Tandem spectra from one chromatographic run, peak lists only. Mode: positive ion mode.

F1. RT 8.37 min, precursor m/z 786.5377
     Ion m/z            I
     124.060          999
     607.392          452
     551.328          415
     495.261          343
     663.453          260
     608.394          162
     122.069          135
     552.327          124
     105.041          104
     664.458           97
     496.266           77
     125.062           70
     553.338           51
     439.198           51

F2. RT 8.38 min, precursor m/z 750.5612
     Ion m/z            I
      88.080          999
     198.955          211
     685.439          138
      89.084          121
     551.327           68
     607.397           68
     608.390           62
     663.452           59
     664.463           51
     194.985           49
     686.441           45
     552.325           37
     496.262           37
     216.967           32

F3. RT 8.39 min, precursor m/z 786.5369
     Ion m/z            I
     124.060          999
     551.327          419
     607.390          374
     495.262          363
     663.456          320
     608.395          196
     122.069          180
     552.331          175
     664.460          134
     105.040          100
     125.064           97
     496.267           86
     439.200           54
     609.397           53
     553.334           48
     440.205           38
     124.011           34

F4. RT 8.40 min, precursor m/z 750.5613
     Ion m/z            I
      88.081          999
     685.438          109
     198.956          108
     551.323           53
     608.391           47
     495.264           47
     496.263           41
      89.084           40
     194.984           34
     663.459           30

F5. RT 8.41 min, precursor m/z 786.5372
     Ion m/z            I
     124.060          999
     551.326          464
     607.388          323
     495.263          305
     663.457          238
     608.395          169
     552.330          157
     664.459          130
     496.266          102
     122.069          100
     105.041           82
     125.062           75
     439.196           68
     553.333           40
     123.066           33
     609.397           32
     665.461           31

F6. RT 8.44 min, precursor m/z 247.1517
     Ion m/z            I
     124.060          999
     148.063          231
     107.032          148
     165.093           65
     125.063           45
     206.117           32

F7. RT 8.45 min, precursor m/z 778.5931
     Ion m/z            I
     116.115          999
     118.095          208
     117.118          102
     607.389           72
     495.262           68
     663.461           41
     551.330           38
     116.079           35

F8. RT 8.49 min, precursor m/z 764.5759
     Ion m/z            I
     102.098          999
     101.041          517
     104.077          127
     198.955           55
     103.101           54
     495.266           40

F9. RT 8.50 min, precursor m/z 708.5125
     Ion m/z            I
     551.326          999
     495.260          939
     607.391          718
     663.458          461
     608.396          378
     664.456          372
     552.329          332
     439.196          257
     537.483          141
     496.268          125
     497.265          121
     665.464           89
     553.323           63
     551.267           55
     440.203           51
     706.383           50
     609.402           50
     687.466           48

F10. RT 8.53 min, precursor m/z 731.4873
     Ion m/z            I
     194.983          999
     687.448          822
     537.486          189
     688.448          189
     686.437          186
     731.485          132
     538.488           52
     195.988           46
      71.026           46
     728.486           40
     689.444           35
     176.971           34

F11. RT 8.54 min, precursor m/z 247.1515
     Ion m/z            I
     124.060          999
     148.063          260
     107.031          102
     165.092           64
     125.064           55
      83.028           46

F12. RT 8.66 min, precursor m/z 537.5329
     Ion m/z            I
     282.267          999
     299.294          201
     283.270          186
     281.282          151
     311.282           41

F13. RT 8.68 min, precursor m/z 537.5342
     Ion m/z            I
     282.266          999
     283.271          212
     299.293          165
     281.282          145
     300.297           36
     284.275           31

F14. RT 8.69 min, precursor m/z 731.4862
     Ion m/z            I
     194.984          999
     687.441          254
     731.483          233
     537.486          191
     686.450           53
     560.480           41
     729.463           40
     577.482           38
     538.486           35
     559.468           34
     489.259           31
     729.512           31

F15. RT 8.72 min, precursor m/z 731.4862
     Ion m/z            I
     194.983          999
     537.483          215
     687.442          174
     731.486          101
     538.485           73
     686.448           66
     688.453           62
     729.612           54
     226.933           53
     195.989           45
     158.943           42
     728.701           32
      97.069           31
      95.057           30

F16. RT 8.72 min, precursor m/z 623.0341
     Ion m/z            I
     540.004          999
     623.033          958
     477.986          436
     558.016          344
     455.983          227
     393.969          210
     475.989          197
     415.966          178
     331.942          128
     620.437          125
     413.972          103
     478.982           99
     457.979           98
     333.938           95
     541.004           94
     395.964           86
     289.928           84
     383.192           84
     351.960           78
     290.915           77
     125.970           74
     282.266           73

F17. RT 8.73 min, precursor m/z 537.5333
     Ion m/z            I
     282.266          999
     283.270          200
     281.282          157
     299.293          132

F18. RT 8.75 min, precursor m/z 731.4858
     Ion m/z            I
     194.984          999
     537.484          204
     687.446          155
     731.485          137
     538.494          106
     195.985           57
     686.443           56
     158.940           51
     559.472           47
     729.669           38
     688.450           38
     729.544           37
     671.604           32
     729.714           32

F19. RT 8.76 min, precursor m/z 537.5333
     Ion m/z            I
     282.267          999
     283.269          252
     299.295          164
     281.283          125
     300.298           42
     256.249           32
     284.275           30

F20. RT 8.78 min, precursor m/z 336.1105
     Ion m/z            I
     336.110          999
     308.082          105
     177.070           41

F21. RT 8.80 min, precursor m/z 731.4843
     Ion m/z            I
     194.983          999
     537.489          272
     731.479          222
     687.443          151
     226.933          113
     158.941           98
      90.945           79
     176.972           69
     669.614           54
     686.445           51
     560.473           38

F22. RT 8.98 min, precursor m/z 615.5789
     Ion m/z            I
     615.580          999
     613.429           35
     205.028           18
     158.942           15
     612.554           13
     140.046           12

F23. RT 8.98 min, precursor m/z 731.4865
     Ion m/z            I
     194.984          999
     226.935          131
     731.485          125
     537.487          107
     538.491           68
     559.457           67
     158.940           66
     687.444           59
     216.908           46
     196.988           33
     195.986           32
      97.070           31
     176.973           30

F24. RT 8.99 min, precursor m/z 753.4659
     Ion m/z            I
     753.465          999
     198.954          542
     226.933          197
     158.939          106
     497.220           68
     216.967           67
     751.394           65
     751.478           61
     301.204           53

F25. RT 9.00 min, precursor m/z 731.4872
     Ion m/z            I
     194.984          999
     537.487          218
     731.486          146
     687.440           77
     538.490           68
     158.943           63
     195.986           51
     226.938           51
     686.440           49
     176.973           47
     200.934           36
     728.715           35
     415.218           34

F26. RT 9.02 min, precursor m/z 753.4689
     Ion m/z            I
     753.469          999
     198.956          896
     226.937          230
     216.968          148
      88.080           89
     176.973           83
     158.943           82
      90.945           72
     123.014           64
     475.241           63
     199.959           55

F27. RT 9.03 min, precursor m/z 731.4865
     Ion m/z            I
     194.983          999
     731.486          139
     537.484          134
     226.934          106
     158.941           74
     687.440           51
     538.486           49
     559.473           38
     195.987           32

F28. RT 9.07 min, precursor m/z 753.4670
     Ion m/z            I
     198.956          999
     753.468          901
     216.969          171
     226.936          101
     301.205           78
     216.902           65
     497.220           61
     158.939           57
     423.180           56
     498.212           45
     750.397           44

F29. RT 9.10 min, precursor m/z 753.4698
     Ion m/z            I
     753.469          999
     198.955          699
     216.968          120
     226.935           91
      88.080           87
     158.941           76
     475.248           47
     437.195           46
     490.261           42
     489.252           37
     511.229           35
     155.993           35
     176.989           35

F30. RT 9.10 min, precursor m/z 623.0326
     Ion m/z            I
     540.005          999
     623.033          885
     477.985          449
     558.016          369
     393.965          226
     475.991          206
     455.984          185
     331.943          153
     415.963          114
     289.932          112
     413.971          103
     351.950           99
     541.008           84
     457.981           79
     269.927           74
     204.953           69
     352.939           60
     373.953           59
     395.962           58
     245.924           54
     206.953           53
      90.946           50

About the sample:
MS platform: impact HD
Run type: pooled QC
Project: Human Skin Microbiome Isolates
